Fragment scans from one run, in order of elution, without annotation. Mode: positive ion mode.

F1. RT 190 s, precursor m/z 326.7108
325.1777; 21 / 279.0761; 22 / 247.0762; 29 / 237.0956; 21 / 228.1022; 54 / 224.1286; 47 / 210.0934; 92 / 209.1326; 28 / 191.0812; 21 / 183.0872; 35 / 182.0821; 201 / 181.1039; 22 / 180.1037; 40 / 177.1137; 31 / 166.0835; 26 / 165.0743; 101 / 164.0713; 999 / 156.0785; 24 / 137.0804; 42 / 136.0760; 543 / 133.0870; 98 / 126.0921; 58 / 122.0608; 24 / 93.0694; 25 / 89.0598; 162 / 84.0803; 27 / 80.0544; 36 / 73.0279; 38

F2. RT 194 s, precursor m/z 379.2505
287.1630; 39 / 277.0971; 21 / 259.1725; 42 / 251.0840; 26 / 221.1393; 59 / 181.1057; 27 / 180.1035; 377 / 178.1171; 34 / 177.1131; 386 / 166.0876; 32 / 163.0397; 41 / 155.1004; 49 / 146.0949; 45 / 144.0778; 43 / 135.0975; 24 / 134.0902; 50 / 133.0866; 982 / 131.0717; 54 / 130.0852; 24 / 124.0807; 145 / 120.0812; 157 / 117.0907; 35 / 115.0757; 23 / 111.0722; 33 / 102.0675; 210 / 90.0631; 32 / 89.0595; 999 / 87.0446; 86 / 86.0956; 34 / 84.0802; 28 / 80.0549; 112 / 73.0275; 135 / 58.0414; 23

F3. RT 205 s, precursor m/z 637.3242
637.3245; 369 / 513.2437; 44 / 512.2409; 128 / 470.2624; 71 / 469.2581; 196 / 468.2512; 24 / 346.1805; 26 / 345.1776; 216 / 344.1744; 999 / 343.1670; 404

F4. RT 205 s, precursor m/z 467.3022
465.2818; 23 / 448.2807; 45 / 422.3021; 31 / 420.2840; 30 / 402.2760; 32 / 345.1788; 186 / 344.1742; 514 / 343.1669; 79 / 285.1629; 29 / 271.1460; 28 / 180.1032; 119 / 177.1145; 47 / 168.1028; 22 / 166.0889; 39 / 157.0792; 59 / 156.0774; 999 / 133.0868; 111 / 120.0811; 35 / 111.0744; 32 / 110.0716; 511 / 89.0596; 93

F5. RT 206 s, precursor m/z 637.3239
637.3240; 414 / 513.2435; 39 / 512.2402; 145 / 470.2618; 68 / 469.2578; 203 / 468.2490; 29 / 346.1786; 31 / 345.1776; 213 / 344.1739; 999 / 343.1665; 408 / 305.1871; 22 / 180.1028; 34

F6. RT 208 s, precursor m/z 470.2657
470.2660; 410 / 468.3079; 325 / 468.2488; 38 / 467.2910; 20 / 422.3012; 36 / 347.1877; 32 / 346.1852; 212 / 345.1817; 999 / 344.1735; 296 / 343.1659; 48 / 327.1716; 24 / 303.1710; 22 / 285.1611; 81 / 272.1509; 28 / 271.1447; 25 / 180.1033; 133 / 178.0892; 34 / 166.0871; 165 / 157.0801; 58 / 156.0777; 753 / 126.0921; 60 / 111.0743; 23 / 110.0713; 429 / 83.0858; 27

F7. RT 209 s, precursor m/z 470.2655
470.2653; 554 / 468.3074; 68 / 347.1876; 26 / 346.1850; 226 / 345.1819; 999 / 344.1740; 103 / 303.1716; 22 / 285.1614; 40 / 272.1523; 28 / 180.1031; 62 / 166.0871; 90 / 156.0776; 151 / 126.0915; 51 / 110.0714; 100 / 83.0853; 23

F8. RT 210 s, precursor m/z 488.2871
488.2870; 195 / 474.3587; 83 / 361.1891; 68 / 345.1461; 30 / 197.1125; 111 / 196.1091; 999 / 184.1087; 57 / 180.1026; 55 / 179.1009; 31 / 178.0982; 239 / 168.1024; 25 / 110.0713; 46

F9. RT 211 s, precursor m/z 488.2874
488.2867; 196 / 486.2732; 32 / 485.2998; 25 / 474.3594; 108 / 362.1895; 28 / 361.1882; 105 / 361.1504; 25 / 360.1456; 82 / 345.1456; 65 / 197.1123; 120 / 196.1091; 999 / 185.1650; 37 / 184.1086; 61 / 180.1026; 94 / 179.1021; 27 / 178.0982; 240 / 168.1031; 36 / 128.0713; 22 / 120.0814; 62 / 110.0710; 54 / 86.0961; 23

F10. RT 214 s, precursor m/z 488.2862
488.2866; 201 / 486.2776; 62 / 485.2926; 74 / 475.3634; 84 / 474.3587; 765 / 472.2463; 27 / 362.1908; 28 / 361.1898; 154 / 361.1469; 54 / 360.1448; 108 / 347.1591; 36 / 346.1442; 60 / 345.1464; 241 / 301.1561; 37 / 287.1398; 42 / 233.1671; 24 / 229.1540; 27 / 197.1120; 99 / 196.1089; 999 / 185.1666; 34 / 184.1089; 50 / 182.0830; 44 / 181.1059; 29 / 180.1026; 266 / 179.0993; 33 / 178.0981; 196 / 168.1022; 52 / 168.0655; 36 / 166.0878; 37 / 157.0618; 28 / 138.0925; 29 / 128.0709; 46 / 126.0915; 36 / 120.0810; 92 / 110.0706; 56 / 86.0964; 38

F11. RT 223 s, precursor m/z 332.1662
332.1656; 562 / 302.1651; 87 / 301.1596; 31 / 292.2268; 47 / 290.2122; 29 / 287.1382; 33 / 274.2186; 72 / 260.1532; 40 / 258.1681; 39 / 257.1678; 135 / 257.1290; 29 / 246.1333; 37 / 245.1290; 82 / 243.1492; 60 / 241.1341; 29 / 233.1153; 154 / 232.1131; 999 / 229.1351; 23 / 227.1182; 29 / 217.1375; 29 / 149.0624; 37 / 134.0987; 20 / 120.0805; 35 / 119.0865; 58 / 101.0596; 24 / 83.0482; 23

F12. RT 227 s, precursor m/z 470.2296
468.3083; 47 / 347.1562; 41 / 346.1489; 219 / 345.1456; 999 / 327.1354; 28 / 317.1518; 25 / 180.1033; 164 / 157.0617; 93 / 156.0782; 22 / 111.0564; 31

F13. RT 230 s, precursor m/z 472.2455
472.2458; 286 / 470.2900; 202 / 469.2930; 516 / 458.3621; 152 / 412.2257; 166 / 376.3030; 67 / 348.1648; 84 / 347.1617; 446 / 346.1487; 208 / 345.1456; 999 / 331.1388; 49 / 330.1379; 80 / 329.1515; 96 / 328.1561; 47 / 327.1353; 50 / 317.1527; 62 / 303.1712; 75 / 288.1404; 51 / 287.1414; 251 / 277.2189; 48 / 269.1293; 49 / 181.1077; 93 / 180.1029; 641 / 168.1023; 75 / 161.1332; 46 / 158.0643; 69 / 157.0617; 545 / 150.0910; 51 / 145.1010; 49 / 126.0923; 93 / 121.1023; 48 / 119.0851; 46 / 111.0555; 240 / 109.1012; 70 / 107.0857; 50 / 95.0854; 51

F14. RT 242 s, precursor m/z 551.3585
551.3588; 447 / 549.3460; 312 / 548.3602; 32 / 428.2834; 40 / 427.2792; 239 / 426.2756; 817 / 425.2679; 210 / 424.2613; 154 / 302.1954; 93 / 301.1910; 572 / 300.1842; 999 / 299.1769; 522 / 180.1023; 48 / 166.0868; 25 / 126.0928; 33

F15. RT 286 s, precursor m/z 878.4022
593.2631; 23 / 326.1380; 112 / 310.1384; 34 / 309.1306; 181 / 308.1276; 999

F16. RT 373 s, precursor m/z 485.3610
485.3607; 999 / 483.3122; 335 / 482.3657; 95 / 482.2672; 14 / 469.3258; 14 / 428.1927; 12 / 398.3128; 14 / 397.2753; 11 / 331.2660; 11 / 322.2840; 13 / 321.2794; 60 / 319.2622; 11 / 314.2839; 11 / 313.2700; 25 / 237.1134; 12 / 229.1964; 16 / 219.1725; 17 / 205.1606; 14 / 203.1805; 17 / 187.1514; 14 / 187.0401; 11 / 180.1041; 33 / 177.1649; 14 / 175.1492; 11 / 165.0923; 17 / 161.1348; 12 / 155.0113; 34 / 149.0964; 13 / 148.1212; 11 / 144.0876; 15 / 119.0867; 22 / 109.1022; 16 / 107.0874; 15 / 101.0621; 12 / 95.0877; 13 / 89.0611; 17

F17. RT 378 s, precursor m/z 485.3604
485.3618; 999 / 483.3469; 316 / 483.3082; 87 / 482.3692; 110 / 482.2635; 13 / 471.3409; 12 / 425.3675; 11 / 399.3203; 12 / 398.2732; 13 / 397.2730; 35 / 395.2557; 20 / 382.2801; 10 / 337.1968; 11 / 322.2836; 24 / 321.2751; 47 / 319.2620; 28 / 313.2728; 28 / 281.1347; 11 / 262.1548; 11 / 205.1598; 13 / 201.1638; 14 / 191.1057; 17 / 189.1700; 12 / 185.1341; 16 / 180.1032; 16 / 165.0888; 17 / 159.1214; 16 / 155.0100; 12 / 149.1297; 15 / 147.1169; 19 / 139.1130; 12 / 121.1019; 20 / 109.1008; 18 / 81.0689; 15

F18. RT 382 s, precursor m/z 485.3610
485.3599; 999 / 483.3455; 210 / 482.3677; 133 / 482.2648; 10 / 469.3633; 9 / 465.3560; 10 / 452.3693; 9 / 419.2539; 6 / 398.3096; 10 / 397.2725; 8 / 395.2593; 6 / 361.2771; 7 / 322.2806; 18 / 321.2778; 100 / 319.2606; 10 / 313.2723; 14 / 303.2352; 6 / 276.1660; 6 / 262.1572; 8 / 209.0794; 6 / 205.1648; 7 / 191.1078; 6 / 187.0769; 10 / 187.0399; 8 / 180.1035; 28 / 161.1389; 11 / 155.0098; 8 / 147.1140; 7 / 132.1028; 6 / 121.1019; 8 / 119.0868; 6 / 109.1009; 13 / 107.0861; 8 / 95.0860; 15 / 81.0671; 6

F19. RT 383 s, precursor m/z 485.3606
485.3608; 999 / 483.3457; 154 / 482.8136; 5 / 482.3699; 99 / 482.2657; 8 / 469.3614; 7 / 469.3303; 7 / 466.3476; 8 / 465.3443; 5 / 398.3174; 5 / 397.2787; 9 / 337.2789; 14 / 322.2798; 19 / 321.2783; 87 / 319.2624; 17 / 313.2738; 8 / 227.1980; 5 / 211.1537; 6 / 211.0959; 5 / 209.0809; 5 / 207.0628; 13 / 191.0694; 6 / 189.1637; 8 / 180.1035; 7 / 175.0919; 5 / 166.0978; 6 / 165.0935; 5 / 161.1315; 5 / 133.1014; 13 / 123.0434; 10 / 109.1013; 5 / 107.0852; 8 / 89.0601; 6

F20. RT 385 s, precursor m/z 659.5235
363.2876; 49 / 362.2752; 73 / 361.2726; 264 / 359.2565; 64 / 323.2490; 24 / 323.1976; 27 / 322.2451; 200 / 321.2414; 999

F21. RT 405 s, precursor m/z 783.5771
405.2931; 50 / 404.2867; 261 / 403.2830; 999 / 402.2711; 43 / 401.2675; 166

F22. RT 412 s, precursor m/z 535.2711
535.2718; 999 / 533.3799; 10 / 533.2908; 5 / 523.2702; 8 / 522.2629; 23 / 520.2484; 6 / 510.2953; 41 / 509.2920; 136 / 508.2793; 11 / 508.2487; 13 / 507.2748; 19 / 506.2328; 9 / 494.2726; 7 / 492.2522; 6 / 477.2575; 11 / 476.2559; 30 / 465.2959; 8 / 464.2883; 8 / 463.2859; 21 / 463.2548; 6 / 462.2428; 7 / 449.2341; 7 / 447.2170; 7 / 437.2707; 28 / 436.2635; 6 / 422.2439; 7

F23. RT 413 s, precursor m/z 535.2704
535.2711; 999 / 533.3820; 13 / 533.2695; 6 / 523.2682; 13 / 522.2641; 25 / 520.2509; 12 / 511.3000; 7 / 510.2944; 54 / 509.2921; 159 / 508.2474; 22 / 507.2780; 29 / 507.2346; 6 / 506.2330; 8 / 477.2613; 12 / 476.2586; 29 / 464.2877; 7 / 463.2863; 18 / 462.2397; 9 / 449.2349; 14 / 447.2223; 8 / 438.2771; 7 / 437.2722; 34 / 436.2647; 9 / 435.2556; 8 / 422.2476; 14 / 311.2210; 11 / 283.1912; 6

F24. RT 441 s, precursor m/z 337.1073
335.3129; 716 / 335.2498; 320 / 280.2659; 999 / 154.1256; 537 / 152.1065; 341 / 95.0876; 691 / 79.0534; 329

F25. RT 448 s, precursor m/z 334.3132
334.3120; 999 / 279.1165; 47 / 263.2402; 54 / 152.1059; 54 / 139.0976; 54 / 98.0616; 115

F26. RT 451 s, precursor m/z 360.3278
360.3273; 999 / 226.9529; 66 / 158.9652; 159 / 98.0590; 85 / 90.9764; 332

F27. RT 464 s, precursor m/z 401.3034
401.2993; 999 / 399.3132; 182 / 398.3416; 83 / 200.9492; 50

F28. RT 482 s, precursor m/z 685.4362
685.4379; 999 / 683.8441; 8 / 683.7897; 18 / 683.6399; 12 / 683.5488; 13 / 683.4561; 22 / 683.1259; 10 / 682.6031; 7 / 647.4532; 7 / 628.5342; 6 / 627.5035; 6 / 626.4250; 6 / 415.3213; 7 / 345.2448; 7 / 226.9550; 15 / 216.9234; 6 / 200.9517; 6 / 90.9759; 9

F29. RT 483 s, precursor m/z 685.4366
685.4362; 999 / 683.7919; 8 / 683.6300; 8 / 683.5804; 11 / 683.5233; 10 / 683.4512; 16 / 226.9518; 14

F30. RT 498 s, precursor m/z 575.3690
575.3708; 121 / 573.4827; 20 / 493.3603; 59 / 477.3596; 68 / 476.3564; 321 / 475.3526; 999 / 210.0584; 50 / 209.0562; 394 / 164.9226; 32

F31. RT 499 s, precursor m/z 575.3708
575.3693; 129 / 573.4824; 23 / 494.3646; 32 / 493.3654; 58 / 477.3604; 38 / 476.3569; 319 / 475.3533; 999 / 210.0612; 56 / 209.0565; 429 / 200.9549; 25 / 196.0471; 24 / 164.9219; 79 / 144.9880; 32

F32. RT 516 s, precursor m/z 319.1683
319.1684; 999 / 278.1440; 46 / 237.1158; 95 / 213.1140; 249 / 212.1042; 42 / 193.0816; 42 / 184.8894; 139

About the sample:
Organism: Homo sapiens
Instrument: maXis
Sample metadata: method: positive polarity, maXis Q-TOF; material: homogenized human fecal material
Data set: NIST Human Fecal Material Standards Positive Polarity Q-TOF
